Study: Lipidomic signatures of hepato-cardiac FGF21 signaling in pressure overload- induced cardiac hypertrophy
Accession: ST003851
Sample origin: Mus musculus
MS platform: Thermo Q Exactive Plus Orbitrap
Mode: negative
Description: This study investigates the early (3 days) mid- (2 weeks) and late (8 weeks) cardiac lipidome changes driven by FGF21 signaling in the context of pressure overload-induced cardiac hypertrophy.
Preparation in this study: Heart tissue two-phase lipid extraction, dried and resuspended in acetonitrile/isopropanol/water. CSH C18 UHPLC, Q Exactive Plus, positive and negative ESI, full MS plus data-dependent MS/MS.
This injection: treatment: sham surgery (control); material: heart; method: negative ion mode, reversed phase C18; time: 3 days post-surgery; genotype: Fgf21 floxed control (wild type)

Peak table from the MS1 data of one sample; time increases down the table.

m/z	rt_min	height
489.0380	5.71	6.3e4
245.0039	5.72	1.0e5
431.0161	5.72	9.1e4
515.0151	5.72	9.1e4
157.8996	5.72	7.4e4
675.0471	5.72	7.3e4
545.0258	5.72	7.1e4
563.0158	5.72	7.0e4
334.9976	5.72	6.6e4
615.0291	5.72	6.3e4
920.4400	5.73	2.4e5
790.5033	5.73	2.1e5
808.5509	5.73	2.1e5
764.5238	5.73	1.8e5
349.0134	5.73	1.1e5
463.0225	5.73	1.1e5
485.0248	5.73	8.5e4
267.0097	5.73	8.4e4
477.0380	5.73	8.2e4
513.0190	5.73	8.1e4
621.0380	5.73	7.3e4
553.0505	5.73	7.1e4
563.0336	5.73	7.0e4
699.0297	5.73	6.7e4
884.4401	5.74	3.1e5
854.4955	5.74	2.4e5
932.4001	5.74	1.1e5
577.0317	5.74	1.0e5
481.0129	5.74	9.6e4
605.0261	5.74	8.7e4
345.0183	5.74	7.9e4
453.0184	5.74	7.5e4
236.9953	5.74	6.4e4
331.0228	5.74	6.3e4
599.0349	5.74	6.2e4
756.4974	5.74	6.1e4
934.4398	5.75	3.1e5
800.5247	5.75	1.9e5
231.9312	5.75	1.3e5
495.0284	5.75	9.9e4
317.0069	5.75	9.4e4
299.0161	5.75	8.1e4
235.0029	5.75	8.0e4
503.0156	5.75	7.4e4
187.9407	5.75	7.2e4
749.0631	5.75	7.1e4
285.0005	5.75	7.0e4
220.8867	5.76	2.4e5
222.8838	5.76	1.1e5
665.0438	5.76	7.6e4
443.0163	5.76	6.2e4
795.5185	5.77	2.5e5
999.4907	5.77	1.4e5
633.0372	5.77	9.6e4
637.0323	5.77	9.3e4
609.0383	5.77	8.9e4
274.9959	5.77	7.6e4
697.0497	5.77	7.5e4
221.0036	5.77	6.8e4
737.0455	5.77	6.2e4
946.4547	5.79	1.1e5
575.0344	5.79	1.1e5
230.9878	5.79	9.3e4
381.0000	5.79	9.2e4
381.0199	5.79	8.3e4
541.0506	5.79	7.0e4
499.0408	5.79	7.0e4
597.0187	5.79	6.8e4
715.0611	5.79	6.3e4
555.0287	5.79	6.2e4
583.0227	5.79	6.2e4
393.0202	5.80	9.4e4
413.0256	5.80	9.0e4
964.5382	5.80	8.8e4
224.9979	5.80	8.7e4
268.9857	5.80	8.7e4
439.0028	5.80	7.5e4
659.0525	5.80	7.2e4
827.5556	5.81	1.5e5
212.9973	5.81	1.1e5
1000.4926	5.81	8.8e4
277.0108	5.81	8.5e4
559.0409	5.81	7.7e4
531.0467	5.81	7.3e4
561.0192	5.81	7.2e4
427.0212	5.81	6.6e4
239.0142	5.81	6.6e4
885.5416	5.82	1.3e5
998.4914	5.82	8.6e4
515.0517	5.82	7.8e4
411.0097	5.82	7.8e4
655.0415	5.82	7.8e4
639.0289	5.82	7.3e4
168.9902	5.82	7.2e4
671.0357	5.82	6.8e4
161.8927	5.82	6.8e4
627.0288	5.82	6.7e4
591.0281	5.82	6.6e4
429.0175	5.82	6.2e4
744.4981	5.83	1.5e5
276.9917	5.83	1.0e5
507.0283	5.83	7.1e4
287.0326	5.83	6.6e4
543.0097	5.83	6.5e4
295.0013	5.84	8.4e4
244.9851	5.84	7.3e4
273.0169	5.85	1.5e5
331.0028	5.85	8.6e4
289.0117	5.85	8.3e4
477.0179	5.85	8.1e4
549.0176	5.85	6.7e4
399.0269	5.85	6.5e4
525.0192	5.85	6.4e4
617.0256	5.85	6.3e4
279.0065	5.87	7.5e4
629.0250	5.87	6.7e4
990.5541	5.87	6.5e4
363.0093	5.88	9.1e4
445.0319	5.88	7.8e4
305.0033	5.88	7.0e4
778.5695	5.89	1.7e5
686.4775	5.89	1.0e5
1025.5076	5.89	1.0e5
861.5416	5.89	8.9e4
527.0150	5.89	7.4e4
727.0410	5.89	6.6e4
834.5669	5.90	2.7e5
218.9879	5.90	1.2e5
892.5477	5.91	1.6e5
353.0246	5.91	9.1e4
399.0102	5.91	8.5e4
1024.5083	5.91	7.8e4
848.4272	5.91	7.1e4
287.9038	5.91	6.9e4
329.0037	5.91	6.5e4
848.5444	5.92	1.2e5
198.8635	5.92	1.0e5
307.0021	5.92	7.5e4
199.8502	5.92	7.4e4
332.8271	5.92	7.2e4
445.0122	5.92	7.2e4
365.0050	5.92	6.3e4
258.9008	5.93	3.2e5
201.8581	5.93	2.3e5
321.0181	5.93	8.3e4
605.0439	5.93	6.6e4
193.0860	5.93	6.5e4
525.0557	5.94	7.8e4
459.0279	5.94	6.5e4
313.0122	5.96	7.6e4
790.5396	5.97	2.1e5
415.0215	5.98	1.1e5
230.9880	5.98	8.5e4
776.5245	5.99	1.4e5
565.0487	5.99	8.7e4
389.0063	5.99	7.8e4
555.0461	5.99	7.0e4
397.0112	5.99	6.8e4
791.5431	6.00	1.1e5
303.0075	6.00	1.0e5
154.9913	6.00	8.9e4
245.0041	6.00	8.8e4
766.5204	6.00	7.7e4
539.0349	6.02	6.3e4
455.0143	6.04	9.9e4
541.0310	6.04	8.2e4
228.9903	6.04	6.4e4
974.4921	6.05	1.9e5
218.9880	6.05	1.7e5
940.5384	6.05	1.5e5
505.0118	6.05	6.9e4
401.0424	6.05	6.8e4
607.0593	6.05	6.8e4
766.5403	6.06	1.6e5
583.0398	6.06	8.9e4
816.5343	6.06	7.9e4
836.5244	6.06	7.3e4
219.0044	6.06	6.7e4
297.0169	6.06	6.5e4
894.5490	6.07	1.1e5
453.0181	6.07	8.2e4
885.5510	6.09	2.6e5
423.0082	6.09	9.4e4
230.9881	6.09	9.1e4
796.5147	6.10	1.2e5
521.0442	6.10	6.5e4
657.0566	6.10	6.4e4
647.0528	6.10	6.3e4
220.8867	6.11	1.1e5
773.5250	6.11	1.0e5
287.0126	6.11	7.1e4
320.9982	6.11	6.6e4
808.5146	6.12	1.6e5
888.5774	6.12	6.9e4
173.9250	6.13	9.1e4
209.0035	6.14	1.1e5
359.8461	6.14	9.0e4
531.0270	6.14	6.8e4
377.0249	6.14	6.3e4
208.9835	6.14	6.3e4
200.1184	6.15	1.3e5
897.5513	6.15	1.2e5
245.0042	6.15	9.0e4
910.4398	6.15	7.1e4
832.5510	6.16	1.9e5
776.5248	6.16	1.7e5
199.8502	6.16	1.5e5
961.4534	6.17	1.1e5
784.5506	6.17	7.5e4
911.4383	6.19	2.5e5
358.9957	6.19	7.2e4
898.5545	6.19	6.9e4
777.5286	6.19	1.1e5
927.5968	6.19	8.4e4
421.0124	6.19	8.3e4
885.4225	6.19	7.7e4
559.0215	6.19	6.7e4
391.0023	6.20	8.6e4
926.5931	6.23	1.3e5
287.9038	6.23	1.1e5
252.9905	6.23	6.8e4
215.8453	6.24	2.4e5
491.3418	6.24	1.7e5
641.3591	6.24	8.2e4
537.3292	6.25	1.8e5
332.8273	6.26	1.4e5
413.0257	6.26	8.0e4
190.9927	6.26	6.8e4
202.8563	6.27	1.9e5
301.9559	6.27	1.3e5
213.9103	6.27	7.6e4
230.9881	6.27	6.9e4
431.0163	6.27	6.4e4
259.9010	6.28	2.3e5
820.5507	6.28	2.0e5
314.8610	6.28	1.4e5
220.8867	6.28	9.9e4
871.4445	6.30	2.9e5
473.2829	6.30	1.8e5
845.4280	6.30	1.7e5
161.9124	6.30	1.5e5
298.8656	6.30	8.8e4
840.5683	6.30	6.7e4
530.2708	6.32	3.1e5
862.4341	6.32	3.1e5
311.1691	6.32	2.4e5
325.1847	6.32	2.3e5
340.8599	6.32	1.4e5
339.2004	6.32	1.2e5
267.0099	6.32	8.1e4
595.0225	6.32	7.6e4
361.0120	6.32	6.7e4
800.5241	6.35	3.1e5
846.5302	6.35	2.7e5
192.9278	6.35	2.3e5
187.9771	6.35	2.2e5
820.5145	6.35	1.9e5
766.5402	6.35	1.7e5
162.9977	6.35	1.5e5
531.2379	6.35	1.3e5
866.5927	6.35	1.2e5
834.5316	6.35	1.2e5
152.9956	6.35	1.2e5
194.9233	6.35	1.2e5
885.5506	6.35	1.0e5
493.0493	6.35	9.3e4
525.2392	6.35	8.5e4
864.5763	6.35	8.4e4
887.4364	6.35	8.2e4
533.0060	6.35	8.0e4
206.9718	6.37	3.0e5
965.5413	6.37	3.0e5
694.4818	6.37	2.6e5
712.4932	6.37	2.5e5
180.9722	6.37	2.2e5
867.5513	6.37	2.0e5
178.9766	6.37	2.0e5
797.5344	6.37	2.0e5
902.5930	6.37	1.8e5
760.4923	6.37	1.6e5
176.9968	6.37	1.5e5
183.0064	6.37	1.0e5
223.0192	6.37	8.5e4
257.0051	6.37	8.4e4
601.0308	6.37	7.8e4
842.5304	6.38	1.1e5
397.0309	6.38	8.2e4
182.9864	6.38	7.7e4
481.0301	6.38	6.6e4
445.0119	6.40	7.5e4
855.5735	6.41	2.4e5
849.7504	6.41	2.0e5
159.8925	6.41	2.0e5
687.5345	6.41	1.8e5
433.0118	6.41	1.3e5
687.5463	6.41	1.1e5
198.9408	6.41	9.8e4
228.9921	6.41	7.8e4
173.9249	6.42	2.0e5
868.5550	6.42	1.7e5
156.8935	6.42	1.5e5
161.8927	6.42	1.2e5
236.9987	6.42	9.7e4
197.0022	6.43	1.1e5
317.0058	6.43	9.5e4
515.0515	6.43	9.2e4
164.8942	6.43	8.5e4
918.5479	6.44	2.4e5
851.3726	6.44	1.9e5
904.5121	6.45	2.3e5
204.9394	6.45	1.9e5
190.8873	6.45	1.2e5
200.9391	6.45	1.2e5
802.5389	6.46	9.0e4
212.5176	6.46	7.1e4
371.0146	6.47	1.0e5
160.8914	6.48	2.0e5
834.5672	6.48	1.7e5
849.7446	6.48	1.7e5
180.9885	6.48	1.2e5
308.9981	6.48	1.0e5
233.1542	6.48	9.8e4
998.4912	6.49	2.6e5
162.8921	6.49	2.4e5
519.0263	6.49	1.3e5
919.5499	6.49	1.3e5
1001.4923	6.49	1.2e5
218.9877	6.49	1.0e5
207.0046	6.49	1.0e5
202.9388	6.50	1.1e5
485.0247	6.50	7.9e4
455.0145	6.51	1.1e5
800.5240	6.53	1.6e5
321.0183	6.53	1.0e5
515.0149	6.53	8.1e4
183.0063	6.53	6.8e4
335.0141	6.53	6.5e4
346.9978	6.53	6.5e4
229.0089	6.54	9.3e4
860.5804	6.54	8.3e4
483.0090	6.55	7.9e4
218.9879	6.56	1.4e5
447.0278	6.56	9.5e4
509.0241	6.56	9.1e4
567.0276	6.56	8.6e4
875.5646	6.56	6.4e4
227.0123	6.56	6.4e4
918.4449	6.57	2.1e5
449.0234	6.57	9.1e4
216.9923	6.57	8.9e4
413.0058	6.57	8.9e4
274.9960	6.57	8.5e4
693.0371	6.57	6.3e4
152.9956	6.58	1.4e5
164.8942	6.58	7.5e4
603.0473	6.58	7.3e4
397.0120	6.58	6.9e4
716.5034	6.59	1.1e5
368.9997	6.59	1.0e5
597.0187	6.59	8.4e4
707.0528	6.59	8.0e4
293.1762	6.59	7.9e4
276.9917	6.59	7.5e4
303.0075	6.59	7.3e4
268.9856	6.59	6.6e4
226.9943	6.60	1.3e5
790.5240	6.60	1.0e5
301.0116	6.60	7.9e4
260.9993	6.60	7.3e4
187.1060	6.60	7.3e4
499.0209	6.60	6.4e4
341.0042	6.61	1.4e5
200.1184	6.61	1.1e5
363.0094	6.61	9.3e4
720.4978	6.61	8.6e4
435.0275	6.61	8.0e4
609.0557	6.61	7.4e4
198.9409	6.61	7.1e4
661.0316	6.61	7.0e4
491.0340	6.61	6.9e4
255.0260	6.61	6.8e4
834.5672	6.61	6.7e4
701.0450	6.61	6.5e4
625.0310	6.61	6.4e4
814.5613	6.62	3.2e5
822.5674	6.62	1.7e5
234.9996	6.62	1.1e5
778.5394	6.62	1.0e5
305.0231	6.62	1.0e5
401.0061	6.62	9.7e4
267.0063	6.62	8.0e4
305.0035	6.62	7.1e4
377.0049	6.62	7.1e4
194.9233	6.62	6.8e4
555.0087	6.62	6.3e4
188.8866	6.62	6.3e4
816.5385	6.63	1.6e5
200.9972	6.63	1.5e5
405.0174	6.63	1.2e5
433.0119	6.63	9.7e4
